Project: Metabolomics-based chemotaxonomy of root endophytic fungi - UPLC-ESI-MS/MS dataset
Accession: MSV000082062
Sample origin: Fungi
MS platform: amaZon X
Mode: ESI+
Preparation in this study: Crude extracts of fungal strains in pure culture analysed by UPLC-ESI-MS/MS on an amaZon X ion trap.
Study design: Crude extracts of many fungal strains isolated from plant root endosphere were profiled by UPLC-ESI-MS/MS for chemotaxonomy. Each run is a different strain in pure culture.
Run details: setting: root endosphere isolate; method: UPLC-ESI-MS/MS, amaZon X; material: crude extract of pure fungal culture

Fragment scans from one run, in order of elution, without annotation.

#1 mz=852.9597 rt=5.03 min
398.146 = 25 | 399.162 = 14 | 706.438 = 100 | 706.633 = 16 | 707.390 = 77 | 707.612 = 5 | 708.402 = 23

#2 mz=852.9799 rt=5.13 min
327.116 = 5 | 380.116 = 4 | 398.086 = 34 | 398.210 = 7 | 399.192 = 25 | 481.147 = 5 | 554.992 = 5 | 560.326 = 7 | 628.460 = 8 | 706.381 = 100 | 707.337 = 68 | 707.460 = 14 | 708.478 = 32 | 709.240 = 4 | 714.085 = 6 | 815.392 = 6 | 818.491 = 6 | 835.281 = 5

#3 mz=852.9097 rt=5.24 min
308.991 = 9 | 398.185 = 21 | 459.840 = 11 | 465.991 = 15 | 521.960 = 11 | 530.803 = 9 | 551.961 = 14 | 555.959 = 9 | 564.928 = 11 | 666.241 = 16 | 698.120 = 18 | 706.380 = 100 | 706.511 = 18 | 707.422 = 80 | 708.405 = 29 | 769.991 = 11 | 806.022 = 15 | 833.059 = 22 | 833.294 = 18 | 837.147 = 22 | 843.500 = 11 | 851.179 = 11

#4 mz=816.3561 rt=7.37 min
209.803 = 34 | 263.855 = 31 | 307.726 = 28 | 364.792 = 41 | 413.085 = 31 | 427.125 = 66 | 511.948 = 83 | 514.863 = 35 | 517.793 = 42 | 518.066 = 89 | 531.085 = 43 | 534.405 = 34 | 562.024 = 100 | 562.758 = 37 | 564.113 = 28 | 650.335 = 34 | 686.274 = 28 | 781.085 = 43 | 796.197 = 33 | 797.413 = 29 | 798.392 = 41 | 799.142 = 45

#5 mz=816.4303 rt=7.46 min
239.866 = 88 | 367.928 = 51 | 371.004 = 46 | 415.022 = 100 | 485.772 = 66 | 506.803 = 54 | 532.116 = 50 | 550.022 = 62 | 600.023 = 59 | 631.366 = 46 | 645.147 = 63 | 648.866 = 95 | 649.288 = 70 | 662.144 = 76 | 710.116 = 51 | 717.312 = 75 | 727.272 = 58 | 753.116 = 82 | 779.272 = 48 | 780.152 = 62 | 795.428 = 97 | 799.001 = 82

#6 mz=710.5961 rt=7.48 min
276.959 = 12 | 319.085 = 25 | 344.928 = 21 | 382.969 = 100 | 398.836 = 17 | 407.772 = 17 | 511.928 = 34 | 514.931 = 14 | 540.348 = 16 | 540.859 = 65 | 541.053 = 41 | 541.241 = 24 | 541.817 = 27 | 574.991 = 16 | 613.303 = 18 | 622.116 = 11 | 662.152 = 14 | 675.272 = 20 | 676.334 = 19 | 691.303 = 11 | 691.933 = 39 | 692.332 = 21

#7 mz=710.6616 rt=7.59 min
196.959 = 23 | 262.021 = 41 | 289.021 = 17 | 319.866 = 26 | 362.989 = 16 | 382.960 = 24 | 469.801 = 14 | 524.302 = 23 | 540.024 = 24 | 540.931 = 73 | 542.148 = 63 | 556.022 = 14 | 638.116 = 44 | 663.397 = 26 | 664.428 = 28 | 665.246 = 100 | 691.433 = 18 | 692.083 = 14 | 692.340 = 25 | 693.055 = 42 | 693.990 = 14 | 694.398 = 49

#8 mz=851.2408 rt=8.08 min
251.803 = 9 | 363.953 = 11 | 390.803 = 7 | 401.991 = 7 | 409.081 = 5 | 436.949 = 100 | 437.921 = 17 | 491.022 = 6 | 499.179 = 5 | 524.367 = 7 | 531.959 = 5 | 583.960 = 6 | 653.397 = 6 | 660.272 = 6 | 714.366 = 10 | 786.334 = 5 | 812.491 = 5 | 832.203 = 9 | 833.076 = 8 | 833.432 = 7 | 834.274 = 6 | 835.584 = 13

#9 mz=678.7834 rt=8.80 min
258.116 = 11 | 296.865 = 11 | 347.956 = 37 | 348.856 = 20 | 349.029 = 15 | 349.905 = 12 | 365.956 = 34 | 366.711 = 16 | 366.953 = 100 | 367.158 = 21 | 367.988 = 68 | 390.833 = 23 | 495.909 = 15 | 496.932 = 17 | 507.210 = 12 | 525.009 = 13 | 555.023 = 13 | 561.120 = 13 | 567.182 = 18 | 575.147 = 13 | 632.927 = 20 | 659.578 = 14

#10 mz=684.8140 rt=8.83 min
238.908 = 21 | 243.991 = 17 | 315.866 = 25 | 326.886 = 40 | 352.873 = 26 | 368.899 = 64 | 369.253 = 16 | 369.875 = 28 | 370.957 = 100 | 371.845 = 24 | 398.914 = 18 | 421.405 = 22 | 466.891 = 20 | 491.772 = 29 | 507.057 = 14 | 541.157 = 20 | 554.679 = 22 | 665.280 = 21 | 666.518 = 28 | 667.139 = 21 | 667.626 = 20 | 667.994 = 18

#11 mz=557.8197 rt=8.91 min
279.046 = 10 | 307.053 = 9 | 383.178 = 14 | 401.214 = 16 | 409.174 = 16 | 411.227 = 9 | 415.212 = 10 | 419.149 = 10 | 423.153 = 21 | 429.187 = 13 | 433.108 = 11 | 437.132 = 14 | 445.181 = 9 | 459.165 = 12 | 473.246 = 22 | 487.221 = 12 | 503.297 = 29 | 504.258 = 11 | 521.318 = 100 | 522.300 = 36 | 539.304 = 96 | 540.314 = 29

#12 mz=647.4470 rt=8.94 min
280.926 = 4 | 330.907 = 11 | 331.961 = 10 | 332.917 = 50 | 334.005 = 6 | 350.936 = 51 | 351.927 = 11 | 352.935 = 10 | 384.190 = 8 | 499.091 = 7 | 518.074 = 6 | 609.053 = 4 | 609.611 = 13 | 610.217 = 100 | 611.221 = 46 | 612.084 = 8 | 627.330 = 5 | 628.277 = 21 | 629.240 = 12

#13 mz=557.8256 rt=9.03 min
153.938 = 49 | 161.053 = 35 | 213.209 = 43 | 214.960 = 44 | 216.178 = 33 | 251.032 = 100 | 287.054 = 38 | 287.928 = 46 | 295.116 = 59 | 337.022 = 41 | 350.942 = 42 | 353.053 = 36 | 409.240 = 41 | 410.084 = 56 | 429.299 = 65 | 436.084 = 33 | 451.241 = 44 | 472.991 = 37 | 511.397 = 67 | 521.390 = 100 | 540.118 = 57 | 540.400 = 47

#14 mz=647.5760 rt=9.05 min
214.960 = 16 | 225.900 = 18 | 250.984 = 15 | 276.991 = 9 | 318.209 = 9 | 319.003 = 22 | 333.897 = 8 | 334.867 = 17 | 350.899 = 29 | 351.958 = 26 | 352.891 = 40 | 369.025 = 22 | 384.054 = 9 | 400.022 = 14 | 519.303 = 8 | 565.099 = 10 | 603.249 = 100 | 610.232 = 44 | 628.378 = 83 | 629.294 = 78 | 630.223 = 27 | 631.150 = 18

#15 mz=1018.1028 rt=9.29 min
417.145 = 8 | 433.093 = 35 | 434.117 = 8 | 520.221 = 100 | 521.191 = 32 | 522.213 = 4

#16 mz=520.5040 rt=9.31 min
417.091 = 26 | 418.064 = 8 | 433.064 = 100 | 434.066 = 17

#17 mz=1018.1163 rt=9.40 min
315.992 = 41 | 520.121 = 100 | 532.147 = 36 | 584.178 = 36 | 662.179 = 33 | 669.397 = 39 | 700.023 = 54 | 718.201 = 42 | 719.218 = 35 | 721.243 = 42 | 722.190 = 83 | 723.173 = 35 | 724.233 = 38 | 733.241 = 36 | 748.175 = 33 | 774.105 = 40 | 777.170 = 32 | 871.928 = 39 | 935.295 = 50 | 980.326 = 38 | 981.250 = 46 | 1000.308 = 36

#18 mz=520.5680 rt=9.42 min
183.973 = 14 | 264.303 = 10 | 349.896 = 4 | 417.101 = 64 | 418.204 = 11 | 433.056 = 100 | 434.018 = 22 | 434.215 = 11 | 435.229 = 5 | 461.106 = 17 | 472.803 = 5 | 504.123 = 5

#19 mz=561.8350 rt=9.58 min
265.087 = 11 | 307.166 = 14 | 308.086 = 11 | 315.143 = 11 | 399.077 = 11 | 405.213 = 14 | 413.138 = 20 | 417.175 = 14 | 419.240 = 23 | 431.257 = 55 | 432.155 = 13 | 433.216 = 22 | 435.130 = 16 | 445.213 = 31 | 447.382 = 11 | 449.209 = 29 | 463.189 = 11 | 525.354 = 100 | 526.408 = 45 | 527.356 = 10 | 543.325 = 70 | 544.470 = 19

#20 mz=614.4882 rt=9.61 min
243.053 = 9 | 283.970 = 10 | 315.825 = 7 | 331.904 = 8 | 333.147 = 9 | 333.989 = 100 | 335.007 = 33 | 336.899 = 8 | 354.346 = 7 | 375.022 = 8 | 393.053 = 7 | 469.980 = 11 | 471.082 = 9 | 487.306 = 11 | 515.053 = 8 | 529.115 = 9 | 542.397 = 8 | 594.295 = 18 | 595.335 = 9 | 596.226 = 12 | 597.239 = 31 | 598.333 = 8

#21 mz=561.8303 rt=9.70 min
224.116 = 55 | 279.960 = 67 | 301.115 = 81 | 319.075 = 20 | 377.053 = 42 | 392.249 = 23 | 395.116 = 38 | 413.024 = 23 | 420.147 = 28 | 431.209 = 68 | 431.407 = 20 | 432.240 = 32 | 433.157 = 53 | 435.085 = 32 | 442.365 = 24 | 477.241 = 100 | 489.366 = 17 | 521.146 = 30 | 525.254 = 58 | 543.184 = 59 | 543.409 = 23 | 544.272 = 25

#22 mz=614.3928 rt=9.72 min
262.053 = 20 | 282.928 = 25 | 317.803 = 43 | 318.153 = 21 | 331.897 = 35 | 333.930 = 30 | 356.209 = 21 | 387.897 = 44 | 411.052 = 14 | 429.928 = 23 | 437.772 = 30 | 441.835 = 20 | 462.866 = 74 | 472.184 = 55 | 501.210 = 27 | 529.147 = 54 | 551.177 = 12 | 557.179 = 24 | 579.271 = 21 | 584.803 = 27 | 594.461 = 67 | 597.165 = 100

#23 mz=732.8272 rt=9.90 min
236.010 = 13 | 480.196 = 100 | 481.018 = 11 | 481.314 = 22 | 482.155 = 6 | 498.225 = 44 | 499.183 = 16 | 713.344 = 4

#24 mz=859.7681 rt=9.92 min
286.959 = 18 | 418.956 = 26 | 434.991 = 19 | 463.141 = 29 | 479.079 = 25 | 507.052 = 47 | 513.272 = 22 | 552.178 = 19 | 567.171 = 20 | 595.207 = 42 | 596.200 = 38 | 611.142 = 31 | 613.085 = 17 | 633.301 = 26 | 773.304 = 100 | 773.445 = 41 | 774.290 = 27 | 774.489 = 22 | 775.332 = 31 | 777.533 = 30 | 814.264 = 22 | 841.470 = 19

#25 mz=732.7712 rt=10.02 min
259.147 = 20 | 268.928 = 20 | 406.963 = 25 | 424.740 = 15 | 434.928 = 17 | 448.966 = 16 | 463.240 = 14 | 480.229 = 100 | 481.187 = 17 | 482.005 = 26 | 497.147 = 29 | 498.173 = 48 | 499.124 = 16 | 547.110 = 75 | 557.554 = 20 | 558.365 = 29 | 648.305 = 30 | 697.554 = 18 | 707.474 = 14 | 714.585 = 18 | 715.402 = 14 | 716.112 = 15

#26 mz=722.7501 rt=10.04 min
247.023 = 24 | 259.928 = 10 | 275.928 = 25 | 278.865 = 17 | 291.042 = 19 | 319.086 = 14 | 335.106 = 17 | 337.116 = 18 | 364.898 = 11 | 409.084 = 13 | 410.928 = 14 | 425.022 = 14 | 467.006 = 13 | 542.991 = 13 | 567.990 = 15 | 632.084 = 16 | 676.272 = 12 | 678.397 = 10 | 704.129 = 12 | 704.798 = 12 | 705.306 = 100 | 706.274 = 30

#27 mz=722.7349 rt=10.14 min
240.865 = 39 | 290.084 = 52 | 348.960 = 41 | 352.959 = 39 | 404.803 = 33 | 408.976 = 83 | 411.119 = 31 | 411.835 = 29 | 425.115 = 36 | 449.210 = 51 | 496.209 = 35 | 545.085 = 31 | 560.058 = 36 | 608.211 = 33 | 638.397 = 40 | 639.146 = 32 | 658.304 = 33 | 663.379 = 82 | 705.448 = 100 | 706.260 = 53 | 706.565 = 42 | 708.493 = 32

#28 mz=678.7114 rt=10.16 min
218.928 = 24 | 333.147 = 36 | 334.867 = 35 | 348.118 = 23 | 359.897 = 26 | 382.772 = 30 | 408.948 = 44 | 491.178 = 29 | 493.022 = 25 | 557.231 = 41 | 595.117 = 29 | 603.084 = 24 | 604.303 = 42 | 625.274 = 37 | 642.428 = 24 | 644.147 = 40 | 648.584 = 25 | 650.459 = 28 | 659.294 = 35 | 660.430 = 49 | 660.888 = 32 | 661.269 = 100

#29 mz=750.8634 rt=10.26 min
289.991 = 12 | 292.147 = 9 | 320.303 = 10 | 334.116 = 14 | 415.130 = 11 | 433.804 = 10 | 493.084 = 11 | 552.364 = 100 | 553.531 = 20 | 570.302 = 31 | 570.685 = 13 | 571.552 = 11 | 572.476 = 23 | 589.424 = 15 | 690.397 = 13 | 695.259 = 16 | 704.370 = 9 | 705.084 = 12 | 714.160 = 23 | 731.555 = 16 | 732.336 = 24 | 733.147 = 18

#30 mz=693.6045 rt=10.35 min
212.991 = 39 | 250.024 = 42 | 398.167 = 75 | 399.109 = 33 | 476.908 = 33 | 491.116 = 31 | 501.147 = 44 | 535.990 = 26 | 569.147 = 63 | 572.397 = 41 | 602.803 = 42 | 610.274 = 24 | 612.042 = 43 | 614.241 = 27 | 632.241 = 30 | 648.085 = 40 | 657.242 = 32 | 673.240 = 58 | 673.990 = 28 | 674.336 = 64 | 675.331 = 100 | 677.425 = 76

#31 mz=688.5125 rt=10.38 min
257.004 = 13 | 264.709 = 22 | 286.084 = 11 | 290.053 = 10 | 331.022 = 10 | 333.928 = 11 | 344.959 = 18 | 358.084 = 9 | 360.181 = 16 | 375.084 = 16 | 414.991 = 17 | 474.557 = 11 | 503.039 = 23 | 548.147 = 11 | 551.053 = 11 | 627.182 = 12 | 644.241 = 15 | 669.398 = 13 | 670.425 = 16 | 671.297 = 100 | 672.246 = 17 | 673.251 = 19

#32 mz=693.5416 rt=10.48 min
246.959 = 39 | 262.991 = 64 | 305.091 = 27 | 336.991 = 29 | 352.959 = 38 | 375.928 = 47 | 393.991 = 40 | 464.685 = 54 | 611.928 = 50 | 619.259 = 57 | 631.956 = 38 | 632.264 = 100 | 632.745 = 28 | 633.179 = 79 | 634.250 = 46 | 639.336 = 32 | 646.340 = 67 | 647.021 = 28 | 656.525 = 52 | 661.679 = 74 | 675.313 = 30 | 676.383 = 97

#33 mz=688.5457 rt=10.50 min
319.866 = 12 | 320.897 = 11 | 370.928 = 14 | 375.116 = 12 | 376.991 = 14 | 377.181 = 21 | 387.150 = 24 | 392.961 = 19 | 400.928 = 17 | 404.960 = 24 | 416.993 = 24 | 575.143 = 20 | 595.233 = 36 | 627.085 = 46 | 628.211 = 52 | 628.350 = 43 | 629.147 = 100 | 630.212 = 19 | 641.380 = 22 | 668.584 = 12 | 671.423 = 20 | 672.306 = 21

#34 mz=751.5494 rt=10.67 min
276.202 = 11 | 277.003 = 19 | 294.148 = 12 | 390.204 = 11 | 421.959 = 12 | 470.265 = 12 | 480.299 = 17 | 488.221 = 14 | 552.300 = 41 | 552.512 = 32 | 553.435 = 14 | 569.293 = 44 | 570.419 = 100 | 571.088 = 13 | 572.342 = 17 | 588.203 = 14 | 588.537 = 28 | 658.366 = 15 | 674.928 = 14 | 732.375 = 12 | 733.446 = 13 | 734.503 = 13

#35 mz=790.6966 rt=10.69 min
384.928 = 8 | 397.116 = 9 | 440.147 = 8 | 445.991 = 8 | 449.866 = 8 | 480.262 = 15 | 496.211 = 12 | 498.115 = 7 | 503.116 = 11 | 547.210 = 12 | 553.335 = 7 | 591.272 = 100 | 592.175 = 21 | 633.209 = 7 | 657.428 = 7 | 709.224 = 12 | 743.165 = 8 | 771.332 = 11 | 772.361 = 15 | 773.214 = 14 | 773.625 = 10 | 774.487 = 7

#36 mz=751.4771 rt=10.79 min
263.179 = 8 | 276.039 = 13 | 470.178 = 11 | 472.178 = 13 | 480.185 = 30 | 481.292 = 10 | 482.162 = 8 | 489.308 = 12 | 552.397 = 100 | 553.459 = 31 | 569.234 = 8 | 570.382 = 37 | 571.349 = 14 | 572.550 = 18 | 573.469 = 10 | 589.505 = 12 | 590.398 = 9 | 608.241 = 10 | 716.325 = 13 | 718.460 = 9 | 733.734 = 17 | 734.345 = 18

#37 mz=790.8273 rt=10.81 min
309.102 = 30 | 459.866 = 28 | 480.222 = 100 | 487.213 = 26 | 497.194 = 76 | 498.074 = 44 | 502.055 = 32 | 524.201 = 29 | 535.928 = 36 | 591.208 = 83 | 595.335 = 30 | 610.367 = 34 | 628.386 = 63 | 648.241 = 27 | 707.162 = 62 | 745.361 = 45 | 758.616 = 25 | 771.282 = 48 | 772.491 = 76 | 773.390 = 50 | 774.354 = 67 | 775.350 = 36

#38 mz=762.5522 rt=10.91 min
333.966 = 52 | 334.953 = 29 | 335.972 = 11 | 377.974 = 38 | 387.055 = 4 | 407.172 = 5 | 407.947 = 100 | 408.954 = 29 | 743.488 = 9 | 743.769 = 10 | 744.260 = 69 | 744.502 = 6 | 744.857 = 6 | 745.343 = 13

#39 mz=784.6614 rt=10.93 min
332.924 = 53 | 343.022 = 50 | 428.241 = 46 | 461.041 = 50 | 461.918 = 73 | 518.071 = 71 | 519.428 = 60 | 560.199 = 78 | 588.084 = 45 | 611.397 = 42 | 684.304 = 73 | 694.295 = 53 | 694.650 = 62 | 699.429 = 47 | 702.209 = 72 | 710.275 = 55 | 710.716 = 41 | 723.241 = 66 | 748.116 = 53 | 765.339 = 47 | 766.302 = 100 | 767.547 = 74

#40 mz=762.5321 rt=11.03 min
265.819 = 5 | 297.743 = 6 | 331.950 = 6 | 333.971 = 47 | 334.958 = 45 | 337.241 = 5 | 360.041 = 5 | 375.909 = 4 | 377.940 = 23 | 378.832 = 4 | 406.814 = 5 | 407.940 = 100 | 408.955 = 11 | 445.967 = 5 | 505.179 = 4 | 633.367 = 5 | 679.198 = 7 | 708.616 = 5 | 743.326 = 8 | 744.180 = 51 | 744.431 = 12 | 745.458 = 14

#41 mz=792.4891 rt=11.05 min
236.069 = 34 | 237.053 = 8 | 373.053 = 11 | 392.963 = 8 | 468.842 = 12 | 479.077 = 9 | 480.146 = 100 | 481.194 = 21 | 496.254 = 20 | 498.250 = 64 | 499.055 = 8 | 499.349 = 9 | 699.209 = 8 | 725.178 = 10 | 735.229 = 10 | 747.300 = 14 | 755.409 = 10 | 756.376 = 17 | 772.991 = 14 | 774.307 = 17 | 775.253 = 8 | 790.479 = 20

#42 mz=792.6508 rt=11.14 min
235.946 = 41 | 282.991 = 24 | 378.116 = 26 | 432.928 = 30 | 480.083 = 75 | 498.214 = 74 | 538.320 = 40 | 581.148 = 24 | 652.396 = 41 | 662.710 = 21 | 675.234 = 33 | 675.447 = 100 | 680.304 = 22 | 681.241 = 23 | 702.133 = 37 | 707.347 = 25 | 709.324 = 27 | 710.393 = 22 | 747.145 = 25 | 757.427 = 48 | 774.278 = 24 | 774.511 = 71

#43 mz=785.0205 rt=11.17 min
342.929 = 18 | 395.042 = 19 | 427.115 = 41 | 448.984 = 52 | 449.987 = 20 | 451.107 = 100 | 453.986 = 25 | 459.772 = 22 | 541.053 = 19 | 575.428 = 27 | 628.428 = 17 | 668.898 = 17 | 701.160 = 54 | 702.030 = 26 | 703.188 = 16 | 704.272 = 16 | 706.147 = 30 | 744.760 = 24 | 765.249 = 29 | 765.450 = 23 | 766.562 = 21 | 768.089 = 26

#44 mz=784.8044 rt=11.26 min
313.803 = 62 | 336.897 = 48 | 392.928 = 50 | 401.835 = 51 | 434.897 = 78 | 448.841 = 49 | 449.032 = 81 | 450.116 = 50 | 487.116 = 47 | 593.115 = 54 | 612.292 = 75 | 646.367 = 86 | 683.365 = 76 | 700.835 = 70 | 701.316 = 100 | 737.304 = 58 | 738.463 = 47 | 739.304 = 47 | 750.085 = 76 | 765.415 = 52 | 766.055 = 73 | 768.334 = 51

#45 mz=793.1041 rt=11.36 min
236.029 = 27 | 320.022 = 19 | 394.115 = 13 | 423.054 = 16 | 457.934 = 17 | 458.150 = 23 | 479.170 = 18 | 480.238 = 100 | 481.172 = 41 | 497.080 = 14 | 500.248 = 18 | 510.198 = 14 | 555.834 = 13 | 664.109 = 15 | 675.280 = 18 | 675.445 = 16 | 711.273 = 36 | 712.260 = 17 | 773.325 = 27 | 774.511 = 17 | 775.454 = 17 | 791.477 = 18

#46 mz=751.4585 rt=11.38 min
470.237 = 7 | 480.224 = 5 | 488.254 = 8 | 498.082 = 5 | 552.410 = 11 | 553.323 = 4 | 570.465 = 7 | 572.392 = 5 | 631.360 = 6 | 667.180 = 15 | 668.232 = 53 | 669.217 = 100 | 670.216 = 62 | 671.174 = 16 | 749.425 = 6

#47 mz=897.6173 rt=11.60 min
304.928 = 34 | 348.209 = 45 | 366.094 = 45 | 453.928 = 37 | 473.905 = 34 | 485.913 = 30 | 553.158 = 76 | 597.397 = 29 | 613.290 = 65 | 613.496 = 30 | 615.535 = 66 | 631.272 = 49 | 640.565 = 61 | 687.616 = 38 | 781.710 = 29 | 817.085 = 41 | 822.710 = 40 | 842.523 = 37 | 852.355 = 27 | 879.352 = 100 | 879.826 = 59 | 880.830 = 31

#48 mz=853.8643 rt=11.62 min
329.084 = 65 | 464.147 = 49 | 477.035 = 50 | 482.036 = 44 | 566.772 = 39 | 569.175 = 59 | 572.028 = 47 | 579.240 = 51 | 597.394 = 51 | 612.178 = 43 | 674.460 = 38 | 743.411 = 54 | 754.384 = 60 | 773.337 = 54 | 780.460 = 100 | 809.600 = 50 | 816.147 = 71 | 818.387 = 44 | 826.178 = 44 | 834.553 = 43 | 836.405 = 72 | 837.589 = 62

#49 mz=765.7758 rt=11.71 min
332.035 = 6 | 336.008 = 17 | 339.102 = 7 | 353.119 = 9 | 400.962 = 26 | 409.666 = 6 | 409.983 = 41 | 411.000 = 10 | 419.004 = 11 | 490.991 = 23 | 672.410 = 5 | 674.157 = 12 | 675.411 = 9 | 689.307 = 5 | 700.408 = 6 | 746.054 = 6 | 746.640 = 8 | 747.061 = 15 | 747.364 = 74 | 747.770 = 7 | 748.388 = 100 | 749.293 = 11

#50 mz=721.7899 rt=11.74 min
220.084 = 42 | 313.030 = 66 | 392.955 = 81 | 397.108 = 86 | 412.984 = 56 | 424.142 = 44 | 430.276 = 60 | 443.140 = 55 | 443.866 = 42 | 464.048 = 85 | 465.944 = 51 | 543.178 = 58 | 562.366 = 72 | 629.324 = 65 | 641.350 = 100 | 673.308 = 89 | 676.053 = 46 | 678.256 = 78 | 692.179 = 56 | 702.275 = 70 | 702.835 = 70 | 703.389 = 49

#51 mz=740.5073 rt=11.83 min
335.953 = 12 | 409.946 = 21 | 410.883 = 11 | 414.210 = 9 | 468.272 = 9 | 471.242 = 12 | 559.569 = 10 | 593.134 = 9 | 593.371 = 11 | 599.386 = 14 | 665.311 = 17 | 666.317 = 29 | 667.303 = 11 | 681.334 = 12 | 693.491 = 9 | 717.493 = 11 | 720.819 = 10 | 721.643 = 12 | 722.309 = 100 | 722.477 = 35 | 723.389 = 47 | 736.490 = 12

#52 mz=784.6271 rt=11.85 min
366.835 = 37 | 414.928 = 35 | 429.116 = 40 | 430.007 = 49 | 436.741 = 52 | 471.022 = 40 | 480.178 = 37 | 604.242 = 74 | 697.623 = 40 | 698.411 = 35 | 707.398 = 36 | 728.366 = 35 | 737.283 = 40 | 738.414 = 41 | 748.518 = 43 | 765.396 = 100 | 766.244 = 88 | 766.552 = 76 | 767.470 = 68 | 768.525 = 53 | 769.428 = 57 | 782.489 = 69

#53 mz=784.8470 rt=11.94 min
231.022 = 66 | 339.049 = 60 | 367.147 = 50 | 390.897 = 47 | 414.929 = 56 | 477.128 = 58 | 527.279 = 65 | 528.990 = 73 | 530.178 = 66 | 586.678 = 49 | 590.084 = 49 | 615.274 = 68 | 620.553 = 51 | 635.209 = 52 | 637.780 = 70 | 671.225 = 57 | 684.334 = 49 | 727.410 = 48 | 731.462 = 59 | 765.321 = 100 | 766.236 = 59 | 768.488 = 72

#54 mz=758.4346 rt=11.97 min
335.116 = 12 | 352.928 = 10 | 356.897 = 10 | 397.116 = 16 | 399.209 = 11 | 447.045 = 20 | 468.178 = 11 | 501.178 = 12 | 577.438 = 26 | 578.303 = 19 | 595.326 = 13 | 617.252 = 11 | 628.241 = 12 | 673.453 = 11 | 676.086 = 11 | 710.303 = 10 | 711.581 = 11 | 714.397 = 13 | 737.746 = 11 | 739.514 = 100 | 740.304 = 10 | 741.276 = 18

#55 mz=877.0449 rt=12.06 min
257.054 = 59 | 284.250 = 45 | 300.376 = 52 | 364.900 = 56 | 439.084 = 44 | 595.302 = 95 | 597.365 = 72 | 621.282 = 100 | 688.461 = 41 | 697.553 = 84 | 780.272 = 49 | 793.198 = 52 | 793.648 = 46 | 795.035 = 52 | 828.992 = 41 | 833.333 = 46 | 839.582 = 40 | 856.366 = 47 | 857.244 = 44 | 858.390 = 44 | 859.265 = 58 | 860.428 = 54

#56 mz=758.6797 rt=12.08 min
303.959 = 46 | 402.053 = 72 | 439.272 = 72 | 460.982 = 61 | 463.143 = 45 | 479.178 = 53 | 481.053 = 55 | 503.100 = 50 | 504.897 = 44 | 522.212 = 89 | 529.334 = 50 | 557.241 = 67 | 626.210 = 48 | 670.522 = 47 | 670.962 = 62 | 676.335 = 55 | 678.302 = 52 | 690.022 = 75 | 714.304 = 57 | 739.198 = 85 | 739.539 = 100 | 740.620 = 43

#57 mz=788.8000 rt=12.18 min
267.178 = 36 | 283.153 = 41 | 284.147 = 45 | 301.015 = 56 | 353.004 = 40 | 383.272 = 45 | 467.116 = 60 | 488.903 = 48 | 523.085 = 50 | 532.209 = 56 | 602.774 = 43 | 613.335 = 53 | 701.463 = 46 | 706.974 = 46 | 708.060 = 51 | 716.397 = 46 | 741.263 = 77 | 759.430 = 89 | 768.663 = 56 | 770.386 = 38 | 771.300 = 100 | 772.415 = 36

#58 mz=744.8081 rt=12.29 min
236.979 = 42 | 250.991 = 34 | 300.951 = 53 | 373.866 = 32 | 429.870 = 30 | 433.209 = 44 | 463.146 = 57 | 487.147 = 45 | 559.184 = 57 | 602.297 = 56 | 603.411 = 38 | 664.398 = 29 | 681.408 = 37 | 688.272 = 50 | 697.835 = 32 | 700.397 = 35 | 702.608 = 32 | 708.597 = 100 | 710.084 = 44 | 726.201 = 86 | 727.352 = 62 | 743.241 = 43

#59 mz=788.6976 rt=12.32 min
313.084 = 44 | 346.070 = 80 | 385.180 = 41 | 488.985 = 49 | 495.772 = 37 | 503.089 = 99 | 505.204 = 43 | 507.041 = 36 | 509.022 = 42 | 522.149 = 37 | 531.133 = 85 | 559.262 = 42 | 603.025 = 59 | 607.249 = 55 | 613.416 = 46 | 619.369 = 46 | 667.054 = 43 | 715.303 = 53 | 769.605 = 56 | 770.561 = 100 | 771.252 = 43 | 771.463 = 88

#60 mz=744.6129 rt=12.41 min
317.009 = 19 | 332.946 = 32 | 353.772 = 26 | 386.928 = 25 | 447.008 = 18 | 448.111 = 31 | 463.054 = 54 | 487.085 = 51 | 489.129 = 22 | 551.458 = 19 | 575.281 = 29 | 603.366 = 28 | 603.600 = 31 | 608.180 = 21 | 616.191 = 29 | 657.364 = 28 | 659.458 = 24 | 664.407 = 84 | 710.415 = 30 | 725.456 = 100 | 727.353 = 26 | 728.339 = 22

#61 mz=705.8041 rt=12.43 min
266.960 = 24 | 369.175 = 25 | 369.966 = 23 | 375.085 = 30 | 389.054 = 24 | 410.076 = 29 | 411.026 = 27 | 477.075 = 33 | 575.283 = 37 | 619.415 = 33 | 625.365 = 34 | 633.511 = 32 | 635.354 = 25 | 644.330 = 30 | 669.224 = 40 | 669.435 = 25 | 670.336 = 23 | 686.360 = 30 | 686.556 = 26 | 687.340 = 100 | 688.501 = 26 | 702.664 = 45

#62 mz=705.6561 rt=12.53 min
333.084 = 13 | 393.046 = 24 | 409.072 = 11 | 411.103 = 27 | 423.117 = 12 | 426.208 = 15 | 437.053 = 16 | 520.241 = 11 | 533.190 = 11 | 537.054 = 11 | 545.201 = 14 | 551.256 = 24 | 559.272 = 11 | 617.383 = 30 | 637.349 = 13 | 668.276 = 11 | 669.208 = 17 | 686.502 = 19 | 687.444 = 100 | 688.279 = 29 | 688.514 = 23 | 689.309 = 18

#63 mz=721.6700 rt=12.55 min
310.772 = 24 | 330.991 = 24 | 338.964 = 47 | 348.977 = 29 | 377.040 = 51 | 386.935 = 25 | 395.061 = 29 | 397.053 = 100 | 426.961 = 26 | 434.993 = 24 | 437.149 = 67 | 469.241 = 38 | 479.204 = 23 | 507.192 = 25 | 555.335 = 24 | 603.344 = 25 | 661.517 = 24 | 677.409 = 31 | 702.642 = 29 | 703.407 = 76 | 705.125 = 24 | 705.430 = 30
